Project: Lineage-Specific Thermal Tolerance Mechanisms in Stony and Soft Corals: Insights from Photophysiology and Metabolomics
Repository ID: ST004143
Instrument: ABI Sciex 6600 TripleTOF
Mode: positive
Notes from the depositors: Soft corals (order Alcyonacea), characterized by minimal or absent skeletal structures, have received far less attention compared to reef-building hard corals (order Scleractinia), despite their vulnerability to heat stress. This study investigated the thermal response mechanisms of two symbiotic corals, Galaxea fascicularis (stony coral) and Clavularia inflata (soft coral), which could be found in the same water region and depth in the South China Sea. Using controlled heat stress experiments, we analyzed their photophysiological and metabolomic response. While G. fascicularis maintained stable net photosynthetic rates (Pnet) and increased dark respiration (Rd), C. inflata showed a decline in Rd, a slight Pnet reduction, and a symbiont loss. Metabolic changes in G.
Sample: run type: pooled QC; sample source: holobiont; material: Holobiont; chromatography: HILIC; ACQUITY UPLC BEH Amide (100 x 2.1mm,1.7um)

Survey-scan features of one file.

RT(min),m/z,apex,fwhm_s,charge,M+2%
2.92,555.056,9.7e5,6,-,-
2.93,241.155,1.1e6,3,-,-
2.93,328.114,9.7e5,3,-,-
2.94,520.363,1.1e7,3,1,-
2.94,500.395,8.2e6,3,1,-
2.94,105.070,4.9e6,10,-,-
2.94,382.281,2.1e6,3,-,-
2.94,122.097,2.0e6,5,-,-
2.94,343.307,1.8e6,4,-,-
2.94,759.638,1.8e6,7,1,-
2.94,231.098,1.6e6,3,-,-
2.94,717.061,1.5e6,13,-,-
2.94,269.107,1.1e6,5,-,-
2.96,731.606,8.9e6,5,1,18
2.96,174.124,7.9e6,3,-,-
2.96,180.102,6.7e6,3,-,-
2.96,86.060,5.7e6,11,-,-
2.96,158.118,4.0e6,5,-,-
2.96,372.311,3.8e6,3,1,-
2.96,356.279,3.2e6,3,-,-
2.96,729.591,1.9e6,4,1,-
2.96,141.139,1.9e6,7,-,-
2.96,177.044,1.2e6,23,-,-
2.96,789.552,1.1e6,5,-,-
2.96,232.118,1.0e6,4,-,-
2.97,498.379,8.6e6,3,1,-
2.97,329.134,7.3e6,5,1,-
2.97,321.167,2.9e6,3,-,-
2.97,482.347,1.6e6,4,-,-
2.97,112.051,1.5e6,9,-,-
2.97,297.108,1.3e6,7,-,-
2.97,358.295,1.3e6,4,-,-
2.97,717.591,1.2e6,4,-,-
2.98,397.160,1.4e7,13,1,-
2.98,474.379,1.2e7,3,1,-
2.98,554.235,8.9e6,13,1,-
2.98,184.073,7.4e6,9,-,-
2.98,549.220,6.6e6,17,-,-
2.98,496.364,5.4e6,3,1,-
2.98,790.314,4.8e6,19,-,-
